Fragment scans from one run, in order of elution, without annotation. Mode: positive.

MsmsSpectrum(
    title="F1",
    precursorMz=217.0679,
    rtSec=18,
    peaks=[(217.0674,1000),(215.1364,14),(209.0815,13),(201.0882,26),(200.0983,12),(200.0753,14),(199.0580,12),(198.1177,13),(184.0872,17),(183.0886,12),(181.0964,16),(180.0685,23),(175.1170,19),(171.0879,13),(170.1177,14),(158.0749,25),(153.0591,14),(151.8996,13),(148.0590,36),(147.1205,15),(137.0817,13),(134.0608,13),(122.0564,12),(118.0842,20),(116.0503,13),(114.0643,12),(112.0892,12),(112.0726,15),(100.0434,14),(91.0600,13),(88.0418,12),(86.0969,21),(85.0658,15),(84.0815,41)]
)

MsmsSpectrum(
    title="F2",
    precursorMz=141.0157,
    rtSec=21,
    peaks=[(141.0156,1000),(131.9719,101),(124.0407,48),(123.0542,238),(121.0660,64),(115.9700,53),(109.0780,50),(97.9691,34),(96.0644,39),(95.0486,101),(95.0146,48),(84.0455,53),(81.0483,53),(81.0335,41),(78.0358,48)]
)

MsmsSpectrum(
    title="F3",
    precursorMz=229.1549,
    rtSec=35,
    peaks=[(229.1538,1000),(219.0679,128),(219.0256,88),(213.0852,64),(205.0056,140),(194.0798,80),(185.0057,100),(181.9458,120),(175.1169,92),(159.0434,80),(152.0732,52),(151.0408,80),(145.9522,64),(143.1163,56),(142.0847,84),(141.9584,80),(139.0841,112),(132.0750,88),(131.9709,80),(123.0555,68),(118.9233,96),(116.0721,188),(115.9762,84),(114.0691,104),(111.0461,132),(110.0716,68),(81.0319,76)]
)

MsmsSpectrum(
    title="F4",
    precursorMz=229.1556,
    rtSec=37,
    peaks=[(229.1559,1000),(219.0342,70),(213.0480,61),(208.1040,76),(207.0400,58),(205.0717,70),(205.0365,94),(202.0373,53),(181.9424,67),(174.1968,47),(155.0269,70),(150.9991,102),(149.0596,76),(146.9588,53),(144.9916,50),(143.0924,38),(142.9632,70),(140.0741,88),(139.0322,88),(133.0249,44),(124.0787,79),(119.9537,56),(116.0023,47),(99.0249,99),(86.0951,47),(84.9729,140)]
)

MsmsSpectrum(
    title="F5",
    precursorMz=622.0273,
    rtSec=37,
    peaks=[(622.0254,1000),(620.0394,32),(579.9522,37),(564.6306,43),(557.5510,33),(540.0018,112),(539.9468,34),(510.9842,38),(496.0139,34),(486.2979,38),(477.9815,35),(460.4615,35),(456.1597,38),(455.9835,51),(423.0883,35),(415.9706,32),(415.0388,46),(405.9166,37),(382.0246,32),(381.9954,43),(367.7887,31),(351.9539,45),(333.0505,31),(332.9330,33),(294.9334,35),(287.9436,44),(272.9301,34),(269.9358,43),(246.9204,39),(246.1107,31),(245.9386,37),(243.1387,42),(186.0686,32),(142.0903,32),(141.0682,42),(137.0439,70)]
)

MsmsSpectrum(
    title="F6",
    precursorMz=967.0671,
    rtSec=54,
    peaks=[(923.4956,46),(923.0181,424),(922.7590,48),(922.0097,1000),(921.0718,50),(920.9918,79),(920.7548,63),(897.3286,39),(835.8809,39),(816.5060,48),(789.9960,142),(767.5565,65),(763.0013,52),(737.2827,41),(677.9742,76),(589.0341,74),(582.8647,46),(582.0685,59),(566.9473,55),(565.9516,46),(545.9491,103),(543.9418,46),(516.1927,50),(457.4853,65),(456.8883,55),(454.9397,52),(410.2005,41),(380.0601,55),(330.9610,72),(321.9254,46),(269.0880,50),(247.9359,57),(247.9238,46),(187.9396,37),(155.9839,85),(152.0617,50)]
)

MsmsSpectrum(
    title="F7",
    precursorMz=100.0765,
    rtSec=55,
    peaks=[(100.5443,51),(100.0774,1000),(99.5328,121),(98.9847,168)]
)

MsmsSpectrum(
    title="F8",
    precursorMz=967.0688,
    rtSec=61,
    peaks=[(923.0062,422),(922.0073,1000),(921.9090,83),(921.8263,34),(920.7938,34),(916.9032,38),(890.0323,38),(849.6080,36),(843.3137,53),(818.9577,49),(814.4303,42),(808.0198,34),(799.2043,34),(790.6251,49),(789.9820,110),(734.9925,40),(718.8959,51),(698.8630,36),(678.8777,102),(677.9775,42),(674.5703,36),(636.9344,36),(622.9333,47),(602.9843,38),(561.4912,53),(521.4650,36),(464.5038,40),(463.5052,47),(453.5036,74),(433.9745,61),(430.1088,38),(348.0477,51),(313.0457,49),(276.9710,36),(266.0308,59),(253.0674,40)]
)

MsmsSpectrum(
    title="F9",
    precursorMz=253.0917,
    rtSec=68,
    peaks=[(213.9298,79),(203.2075,41),(202.9174,79),(202.0096,71),(195.0151,105),(190.0268,90),(177.0706,79),(137.1179,41),(137.0455,1000),(126.0543,90),(123.0906,49),(117.0371,124),(91.0557,53)]
)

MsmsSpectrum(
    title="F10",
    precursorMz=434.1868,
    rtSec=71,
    peaks=[(434.1871,1000),(417.1559,77),(405.2456,87),(398.1836,119),(397.0545,147),(391.1719,73),(389.7946,84),(388.1700,80),(386.1768,80),(375.2489,101),(374.1727,129),(355.9611,87),(349.1420,94),(346.0015,73),(340.0569,70),(315.1692,70),(311.1553,98),(297.0244,70),(275.0327,77),(274.1631,98),(257.1671,77),(241.0419,87),(240.1743,115),(238.1518,94),(227.1700,73),(219.1423,112),(219.0878,77),(214.9748,87),(201.0717,112),(201.0496,77),(189.1277,77),(169.0975,255),(160.0629,73),(156.0768,70),(128.0691,94),(85.0275,98)]
)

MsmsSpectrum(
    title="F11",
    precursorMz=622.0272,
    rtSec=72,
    peaks=[(622.0264,1000),(620.2394,43),(619.2454,33),(583.1465,57),(580.9803,48),(574.0083,36),(573.0432,55),(558.0500,46),(547.6171,41),(541.0132,57),(540.0109,36),(529.8998,72),(477.9894,106),(455.9742,46),(433.9814,34),(413.9666,34),(407.4649,33),(387.2822,41),(351.9563,39),(309.1201,41),(290.9194,34),(289.9797,38),(287.9508,31),(274.9341,36),(272.9415,65),(269.9356,36),(267.9398,36),(263.9847,48),(243.9606,46),(238.0082,45),(227.9214,43),(223.9315,41),(208.1093,33),(204.9860,41),(186.9664,63),(131.9443,45)]
)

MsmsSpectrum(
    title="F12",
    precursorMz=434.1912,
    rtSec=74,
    peaks=[(434.1914,1000),(432.0315,65),(417.1805,93),(392.1742,118),(371.9552,77),(358.1959,74),(354.8757,99),(339.9648,74),(327.0896,68),(314.0070,87),(312.8807,62),(306.1452,105),(289.9991,62),(289.1727,68),(278.0820,71),(272.1446,136),(266.1183,71),(258.1312,68),(258.0016,71),(251.0600,84),(251.0265,102),(235.0808,74),(230.0589,84),(201.0750,155),(200.9433,74),(186.0631,71),(181.1376,87),(176.0871,118),(171.0007,62),(166.0499,87),(155.1117,65),(130.0525,81),(127.0881,77),(125.1076,77),(114.0943,65),(110.0931,81)]
)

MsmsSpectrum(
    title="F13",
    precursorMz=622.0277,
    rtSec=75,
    peaks=[(622.0305,1000),(619.6444,47),(596.0488,41),(577.6091,91),(560.4903,47),(558.0152,97),(540.0050,70),(529.1160,50),(525.9468,43),(509.2375,43),(506.9785,39),(477.9829,47),(477.0025,66),(475.9902,118),(455.9826,48),(422.0159,56),(419.1172,39),(413.9818,59),(410.9537,41),(394.0005,47),(393.9748,66),(352.9373,45),(351.9642,50),(349.9654,73),(311.9969,47),(307.9570,63),(287.0556,50),(285.9580,45),(278.0541,38),(269.9973,48),(266.0279,38),(263.0181,66),(259.0278,61),(246.9184,41),(233.9942,39),(163.0403,57)]
)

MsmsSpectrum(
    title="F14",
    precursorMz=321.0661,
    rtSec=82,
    peaks=[(321.0690,1000),(319.2028,137),(312.0580,286),(300.1622,145),(294.8318,124),(273.0314,128),(266.1659,141),(260.1081,171),(258.1132,124),(253.1530,192),(246.0561,209),(245.0763,145),(236.1264,150),(231.0757,128),(230.1198,209),(227.0559,167),(218.1476,205),(203.1023,162),(201.1202,175),(189.0375,128),(187.0887,124),(179.9867,162),(175.1174,145),(173.1310,201),(155.0334,222),(153.0262,145),(146.0632,188),(145.0928,128),(142.0909,201),(139.0121,145),(131.0463,128),(130.0864,222),(128.0506,162),(116.0496,132),(111.0411,231),(101.0716,132)]
)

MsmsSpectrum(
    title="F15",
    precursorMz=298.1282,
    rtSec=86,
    peaks=[(296.1677,512),(296.1169,1000),(294.0837,366),(291.1700,260),(282.8678,374),(280.1188,333),(272.1703,399),(271.8108,309),(263.0999,423),(255.1054,277),(254.0520,317),(252.1306,358),(250.1052,333),(237.0908,374),(235.0670,260),(232.0674,382),(222.8031,268),(219.0939,260),(208.0956,390),(196.1042,268),(192.0273,455),(189.0406,268),(185.0762,333),(178.0934,455),(173.1258,252),(166.1010,268),(161.1109,260),(157.1051,309),(156.0796,309),(154.0862,423),(143.1056,260),(129.1060,529),(128.0713,333),(120.0857,626),(110.0715,431),(84.0770,520)]
)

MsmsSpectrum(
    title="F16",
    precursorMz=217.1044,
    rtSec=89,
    peaks=[(217.1036,1000),(207.0541,83),(204.0609,117),(198.1087,68),(198.0738,245),(194.1233,128),(183.1842,128),(182.0300,106),(178.0470,72),(173.1363,102),(172.1319,219),(172.0168,83),(171.1161,76),(171.0573,128),(170.0684,121),(169.1251,79),(164.0788,121),(162.0753,68),(160.0674,106),(157.1302,102),(151.0910,121),(150.1069,102),(144.0930,83),(136.0734,76),(135.1188,94),(130.0741,91),(130.0518,106),(126.0610,76),(120.0815,121),(112.0765,143),(102.0519,76),(101.0603,113),(98.0963,94),(98.0716,102),(84.0813,106),(77.0387,117)]
)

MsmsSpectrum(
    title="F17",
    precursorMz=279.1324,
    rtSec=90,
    peaks=[(279.1364,1000),(277.1740,140),(277.1248,140),(266.1195,144),(264.1317,128),(262.1032,206),(259.1362,152),(258.1830,123),(256.1142,152),(246.9098,165),(246.0768,350),(246.0397,161),(222.1052,140),(221.0977,226),(219.0571,132),(204.0940,128),(200.0704,379),(186.1306,123),(179.1280,144),(175.0895,309),(166.0908,214),(162.0976,123),(158.0855,128),(145.0617,161),(142.0547,136),(137.0475,136),(136.0728,288),(130.0694,161),(129.1093,128),(125.0881,119),(120.0780,173),(116.0685,444),(111.0512,123),(88.0781,189),(86.0959,230),(84.0832,193)]
)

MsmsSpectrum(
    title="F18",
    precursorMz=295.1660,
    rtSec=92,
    peaks=[(295.1684,881),(290.1466,157),(289.8024,209),(288.1691,171),(280.1324,200),(278.1273,195),(277.1213,243),(277.0073,157),(276.1440,324),(251.1601,281),(248.1333,214),(242.1513,157),(236.1111,157),(213.1613,190),(201.1252,219),(192.1267,176),(191.0802,162),(187.1490,162),(187.1082,357),(182.0845,162),(181.1077,157),(180.0708,291),(178.0542,157),(175.0353,186),(147.1091,252),(143.1215,267),(136.0667,286),(129.1021,233),(120.0836,310),(117.0756,200),(110.0693,195),(90.0584,219),(86.0975,1000)]
)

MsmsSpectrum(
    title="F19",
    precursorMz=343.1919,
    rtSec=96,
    peaks=[(343.1913,1000),(341.6762,389),(341.1633,208),(341.1253,375),(341.0880,185),(336.1931,336),(326.1208,223),(314.1443,190),(284.1292,246),(280.8025,194),(274.1129,199),(231.1782,190),(229.0987,194),(225.0661,232),(214.1127,346),(213.0802,180),(211.1129,270),(207.1116,171),(200.0655,199),(196.1012,232),(187.1045,213),(186.1286,265),(185.1690,180),(185.0974,242),(178.0716,332),(173.0879,199),(172.1142,228),(171.1113,228),(153.0655,180),(136.0729,185),(116.0696,213),(115.0837,218),(110.0726,621),(102.0550,180),(86.0969,365),(84.0808,379)]
)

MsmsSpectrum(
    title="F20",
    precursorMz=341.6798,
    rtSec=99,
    peaks=[(341.6814,1000),(340.1250,258),(340.0990,239),(325.8394,148),(308.0791,163),(306.1219,273),(296.1886,134),(294.1848,139),(294.1458,163),(261.0949,182),(260.7391,230),(258.1405,144),(251.1802,177),(247.9988,172),(247.1111,196),(247.0559,153),(231.1515,196),(229.0911,158),(224.0191,191),(211.1440,187),(208.1006,211),(189.1283,201),(187.0698,148),(180.0710,158),(171.0692,177),(163.0075,163),(136.0748,211),(134.0752,191),(129.1024,196),(123.0725,144),(116.0702,282),(111.0433,153),(110.0995,244),(110.0742,541),(88.0485,144),(86.0980,737)]
)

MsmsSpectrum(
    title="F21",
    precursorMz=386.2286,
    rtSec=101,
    peaks=[(386.2271,1000),(384.2328,46),(384.1701,57),(378.2236,43),(377.1873,42),(375.1875,34),(371.2206,46),(343.1878,39),(340.2335,106),(330.1341,33),(307.1130,27),(292.1159,40),(287.6854,29),(286.1228,32),(275.2169,28),(253.1495,55),(246.9337,31),(244.1356,36),(243.1418,30),(240.1398,31),(229.1541,57),(227.1200,33),(225.0803,32),(217.1101,32),(195.1475,27),(187.1066,28),(181.0176,29),(157.0597,34),(156.0779,60),(143.1215,29),(136.1154,37),(136.0742,44),(127.0854,36),(116.0356,29),(110.0700,29),(86.0961,138)]
)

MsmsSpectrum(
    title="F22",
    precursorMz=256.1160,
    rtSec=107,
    peaks=[(256.1189,1000),(241.9330,124),(239.1473,104),(238.1829,253),(238.0769,134),(234.0331,168),(223.0507,134),(220.1565,104),(220.0565,129),(211.1442,124),(206.1108,99),(205.0937,89),(204.0230,104),(202.0266,154),(196.0630,168),(195.1180,119),(184.0961,104),(179.0200,104),(165.0535,124),(158.0936,89),(151.0743,114),(149.1073,154),(146.1675,104),(140.0036,94),(134.1003,114),(130.0841,119),(128.0819,114),(123.1155,218),(121.0757,163),(117.0518,124),(116.0557,114),(102.0422,109),(99.0449,173)]
)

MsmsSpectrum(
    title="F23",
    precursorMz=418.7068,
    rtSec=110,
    peaks=[(418.7026,1000),(417.1615,243),(416.7010,267),(416.1783,214),(416.1001,194),(411.4220,219),(410.1908,864),(399.2135,228),(398.2162,194),(393.7218,175),(391.7960,194),(334.1485,170),(332.2631,180),(315.1208,165),(308.6688,189),(306.1607,238),(289.1382,272),(286.1461,228),(286.1043,175),(283.1247,262),(231.0828,219),(224.0784,175),(201.1221,223),(189.1194,228),(184.0752,243),(175.1224,267),(170.0600,922),(159.0942,806),(155.0619,170),(132.0791,384),(131.0825,301),(130.0804,175),(129.1037,359),(120.0795,442),(114.0635,175),(86.0968,515)]
)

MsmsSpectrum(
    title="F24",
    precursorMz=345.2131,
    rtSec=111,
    peaks=[(345.2083,1000),(343.1895,294),(343.1059,306),(331.1893,219),(329.1117,513),(324.2920,225),(319.8116,213),(311.1555,413),(300.1155,256),(275.0865,206),(269.1143,256),(246.1520,250),(232.1274,244),(229.1200,544),(228.1350,363),(223.0774,231),(215.1082,281),(214.1209,594),(212.1237,200),(212.0923,256),(200.1410,581),(186.1248,619),(173.0933,206),(170.1189,269),(166.0509,269),(163.0801,250),(157.0912,244),(138.8390,256),(138.0922,219),(137.0784,200),(136.0780,300),(115.0519,350),(108.0448,200),(102.0545,231),(87.0549,200),(86.0969,213)]
)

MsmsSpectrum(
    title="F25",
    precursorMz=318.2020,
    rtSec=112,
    peaks=[(316.2263,177),(316.1388,181),(311.6663,126),(309.1639,112),(305.8355,126),(299.1280,119),(298.1803,152),(284.1714,116),(284.1458,112),(283.1744,112),(269.1212,105),(268.0744,137),(266.1279,105),(260.1465,105),(247.0722,148),(245.1877,105),(230.0131,119),(227.1757,184),(217.0481,141),(201.1207,708),(199.1796,296),(197.1309,116),(188.1112,170),(187.1091,1000),(183.0594,105),(182.0889,141),(180.0654,112),(173.1300,791),(159.1141,321),(130.0882,181),(129.1014,170),(128.1035,108),(125.0048,108),(120.0800,123),(101.0725,116),(86.0971,473)]
)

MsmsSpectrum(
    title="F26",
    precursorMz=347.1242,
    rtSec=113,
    peaks=[(345.2184,432),(345.1877,324),(345.1111,281),(338.8430,295),(329.1098,921),(328.1894,331),(327.1515,266),(326.8280,259),(311.0979,302),(311.0710,266),(301.1166,403),(293.0963,259),(283.1113,640),(269.1654,324),(266.0765,317),(265.0983,388),(255.1005,288),(239.0819,309),(237.0680,309),(233.1622,281),(226.1031,367),(219.1125,324),(219.0786,259),(215.1033,1000),(211.0844,633),(207.0893,352),(200.0326,338),(195.0538,425),(193.0816,403),(186.1239,324),(181.0536,345),(176.1431,288),(176.1297,345),(173.1335,288),(166.0885,324),(87.0522,324)]
)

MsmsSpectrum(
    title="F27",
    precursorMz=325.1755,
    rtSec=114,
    peaks=[(325.1762,1000),(323.1125,47),(307.1692,59),(305.7084,32),(305.2353,30),(305.1898,30),(301.6942,26),(298.0915,30),(282.1393,30),(267.1345,27),(262.1404,33),(253.1046,28),(252.2198,23),(249.1031,23),(247.0572,30),(235.0577,31),(229.1629,46),(226.1310,33),(226.0687,23),(225.1252,117),(215.0930,23),(212.1509,26),(211.0322,28),(208.0547,26),(207.1144,74),(207.0903,33),(206.9857,37),(173.1243,56),(168.1179,23),(163.0732,23),(156.0825,23),(126.0544,26),(110.0721,30),(101.0249,24),(86.0986,23),(84.0448,44)]
)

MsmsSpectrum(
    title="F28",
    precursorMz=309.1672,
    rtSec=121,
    peaks=[(309.1690,1000),(302.1597,102),(300.0719,114),(298.1229,110),(297.9035,110),(289.6810,131),(279.0840,114),(267.1291,110),(265.1107,102),(260.1982,127),(257.0479,98),(253.0894,131),(246.0715,143),(224.0777,106),(217.1012,147),(211.1412,122),(209.1305,163),(203.1315,118),(200.1014,106),(193.0941,106),(192.0812,131),(191.0447,106),(189.0870,114),(179.1141,102),(169.0685,110),(165.0972,118),(159.0743,131),(145.0273,98),(130.0876,143),(130.0631,110),(129.1042,216),(121.0665,278),(120.0816,106),(116.0697,114),(107.0512,110),(88.0769,155)]
)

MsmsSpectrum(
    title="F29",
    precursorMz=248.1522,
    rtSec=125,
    peaks=[(248.1521,1000),(240.1404,89),(240.0722,111),(239.1067,80),(229.2001,392),(227.1485,157),(226.0975,142),(225.0892,784),(225.0010,68),(223.0798,65),(220.0260,136),(218.1357,105),(216.1005,102),(212.9962,71),(212.1775,154),(211.1093,68),(210.1677,89),(210.0694,74),(204.0507,71),(198.1542,96),(197.1288,83),(196.1247,123),(193.1201,86),(185.0086,65),(183.0779,136),(178.0796,148),(176.1028,164),(173.1109,65),(155.1170,481),(155.0074,114),(145.0174,68),(134.1070,99),(132.0880,71),(122.0610,71),(115.1071,96),(114.1178,86)]
)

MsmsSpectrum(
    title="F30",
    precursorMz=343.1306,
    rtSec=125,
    peaks=[(343.1306,1000),(341.2106,146),(327.1506,182),(319.6872,139),(308.1827,117),(299.1448,100),(294.1559,114),(289.1201,135),(276.1280,125),(276.0548,100),(274.1514,132),(272.1076,125),(253.0300,107),(235.1393,224),(226.1218,149),(222.7957,103),(218.1514,107),(175.1156,128),(175.0560,100),(173.0869,132),(166.0925,121),(163.0741,178),(163.0353,110),(161.0612,110),(159.0913,110),(148.0956,96),(137.0831,153),(137.0566,96),(133.0473,114),(132.1081,103),(119.0855,107),(116.0738,192),(107.0512,117),(104.0483,103),(97.0674,117),(86.0986,260)]
)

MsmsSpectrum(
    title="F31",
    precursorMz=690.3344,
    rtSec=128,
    peaks=[(690.3286,407),(688.8166,88),(688.3782,140),(688.2426,122),(688.1957,80),(687.8171,74),(687.3723,80),(687.2525,90),(684.8222,70),(672.3318,142),(573.2327,78),(541.1919,80),(538.3058,90),(500.8126,70),(458.7008,72),(435.1097,74),(427.2253,90),(424.1959,92),(416.1270,88),(394.0645,70),(347.1249,102),(331.1347,98),(329.1214,202),(301.1224,80),(289.1263,70),(248.0970,128),(231.0981,78),(230.0895,106),(226.1583,76),(221.0754,88),(217.0934,70),(215.0754,70),(213.1234,1000),(213.0771,80),(212.0731,68),(102.0533,90)]
)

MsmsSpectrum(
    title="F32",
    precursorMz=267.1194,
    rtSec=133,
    peaks=[(267.1200,1000),(261.1295,55),(252.1856,46),(249.1238,60),(249.1028,50),(249.0406,70),(246.0409,94),(244.1681,65),(240.0545,55),(238.9039,43),(238.0756,41),(233.9860,55),(233.0608,60),(231.1292,48),(225.0235,43),(222.1366,50),(221.1684,55),(221.0790,46),(220.0983,58),(213.0930,84),(208.1574,77),(204.0717,55),(199.9885,48),(199.1454,50),(173.0587,62),(172.1391,70),(167.2077,94),(163.1057,62),(148.0555,50),(142.0880,38),(141.0913,79),(136.0792,98),(134.0948,62),(132.1048,55),(124.0795,60),(120.0809,117)]
)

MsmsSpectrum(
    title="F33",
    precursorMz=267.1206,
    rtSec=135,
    peaks=[(267.1211,1000),(259.7930,83),(250.1170,80),(231.1207,83),(231.0551,129),(230.9957,114),(225.1162,99),(219.1382,76),(218.0585,99),(212.1498,72),(210.1058,106),(210.0789,117),(202.0141,91),(201.0900,91),(198.0533,83),(197.1246,76),(197.0762,87),(195.0507,99),(193.1366,110),(190.0924,72),(188.0896,72),(184.1080,114),(178.0856,91),(175.1025,106),(170.0583,87),(169.0712,80),(152.0563,72),(149.1301,125),(148.9903,133),(147.0864,117),(137.1031,136),(135.0433,95),(132.0968,99),(121.0681,246),(120.9262,133),(120.0823,83)]
)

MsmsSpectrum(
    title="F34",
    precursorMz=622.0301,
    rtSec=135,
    peaks=[(622.0317,1000),(619.3344,81),(619.2941,145),(618.7188,69),(618.3311,69),(540.0004,118),(539.1850,66),(517.2375,74),(504.1794,66),(486.2717,62),(456.1947,61),(455.9983,74),(432.1438,71),(416.6862,69),(415.9735,66),(411.9913,71),(401.6614,62),(393.9690,61),(328.1238,71),(288.1475,69),(279.1006,69),(274.9282,78),(248.9125,78),(246.1284,88),(244.1335,86),(241.1380,110),(237.1219,74),(215.1378,66),(213.1307,66),(201.1227,103),(172.0553,73),(159.0867,88),(158.0623,59),(138.0546,79),(136.0756,81),(129.0997,61)]
)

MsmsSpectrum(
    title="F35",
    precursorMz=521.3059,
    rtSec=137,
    peaks=[(521.3071,1000),(519.7635,188),(519.7363,149),(519.2820,300),(519.2345,204),(518.2889,127),(515.2711,122),(509.7483,178),(465.6909,125),(436.2382,146),(429.7448,186),(429.2500,310),(422.1815,130),(385.7398,162),(317.0792,127),(315.1513,127),(295.1181,119),(284.1648,159),(279.1794,162),(272.1512,239),(264.1115,109),(257.0984,135),(249.1605,146),(230.1303,109),(185.1286,316),(171.1105,114),(169.1350,114),(157.1363,156),(157.0994,133),(136.0782,156),(129.1018,162),(120.0816,127),(116.0684,151),(95.0462,122),(86.0943,172),(84.0450,178)]
)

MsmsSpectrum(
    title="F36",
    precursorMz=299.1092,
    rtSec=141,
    peaks=[(299.1092,1000),(297.1636,140),(283.2256,64),(283.1958,60),(279.1288,50),(275.1473,52),(269.1016,60),(267.1548,64),(260.0833,52),(257.2282,42),(256.1331,48),(256.0663,58),(254.1022,58),(253.1117,48),(243.0636,46),(234.1110,58),(231.9686,42),(221.1796,52),(202.0477,54),(195.0672,60),(193.0838,48),(186.0907,46),(171.1235,52),(169.1251,44),(162.0866,48),(156.0747,52),(143.1169,48),(139.0490,44),(130.0866,50),(130.0714,42),(122.0985,48),(120.0792,44),(86.0981,66),(84.0796,42)]
)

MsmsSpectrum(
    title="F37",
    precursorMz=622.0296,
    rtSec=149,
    peaks=[(622.0288,1000),(620.2601,71),(619.3160,101),(613.5705,57),(587.6617,55),(545.7430,58),(543.6100,55),(540.0114,90),(491.1099,53),(484.2404,49),(483.7851,80),(425.6584,49),(423.0646,55),(396.0305,49),(379.2005,57),(348.1826,58),(281.1320,53),(267.1147,57),(262.1039,71),(258.9189,57),(252.1410,49),(247.9694,53),(243.9973,50),(243.1479,52),(230.1145,80),(223.0147,52),(200.1818,64),(197.1251,69),(180.1118,76),(173.0907,77),(169.0771,66),(152.0691,49),(151.1216,49),(136.0715,77),(123.9942,55),(120.0804,60)]
)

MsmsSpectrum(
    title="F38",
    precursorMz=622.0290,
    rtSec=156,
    peaks=[(622.0254,1000),(620.3292,279),(619.2736,144),(583.5774,67),(572.6191,75),(540.0052,160),(539.6867,77),(519.7182,71),(488.2148,96),(475.9984,83),(470.1773,69),(436.7341,85),(393.9662,175),(374.1507,104),(352.9536,79),(304.0989,71),(289.9525,67),(288.1716,77),(285.1335,73),(272.1296,81),(231.1012,94),(227.0600,71),(212.0950,73),(202.0920,85),(185.9463,98),(173.0939,81),(170.0828,71),(160.0828,67),(116.0689,81),(114.9240,88),(102.0586,71)]
)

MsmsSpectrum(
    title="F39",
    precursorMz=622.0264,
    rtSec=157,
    peaks=[(622.0269,1000),(620.2366,153),(620.0266,79),(619.9196,87),(619.2963,129),(619.2631,65),(617.9951,74),(608.9175,61),(605.5796,70),(603.2602,68),(580.7038,68),(542.0402,67),(540.0044,104),(508.6769,63),(488.2990,65),(488.1211,63),(486.2271,67),(466.2566,67),(461.2165,68),(430.2358,59),(414.2032,67),(393.9688,91),(380.1679,59),(378.0805,65),(371.9724,67),(367.1872,98),(333.1955,61),(285.9439,63),(267.9405,76),(258.1149,79),(248.9803,61),(208.0623,79),(166.0855,61),(136.0766,135),(134.0442,65),(86.0957,153)]
)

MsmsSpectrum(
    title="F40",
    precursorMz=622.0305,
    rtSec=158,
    peaks=[(622.0277,1000),(620.3314,130),(620.2725,134),(620.2299,92),(616.9562,79),(613.2883,92),(602.3041,124),(597.8051,70),(593.5590,94),(583.6960,77),(532.3032,75),(528.1211,70),(477.9888,77),(434.7061,68),(431.3197,79),(423.2182,66),(413.9819,66),(397.1732,73),(378.1861,75),(331.9564,81),(263.1562,70),(260.1131,81),(238.0467,66),(235.1059,104),(207.1096,94),(194.0891,77),(188.0705,70),(187.1076,117),(185.0406,73),(181.0887,117),(180.0836,73),(177.0528,102),(171.1492,77),(171.0900,66),(170.9693,77),(112.0793,68)]
)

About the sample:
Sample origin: Mus musculus
Acquired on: maXis
Material: cecum
Project: CalTech murine model autism study
Tags: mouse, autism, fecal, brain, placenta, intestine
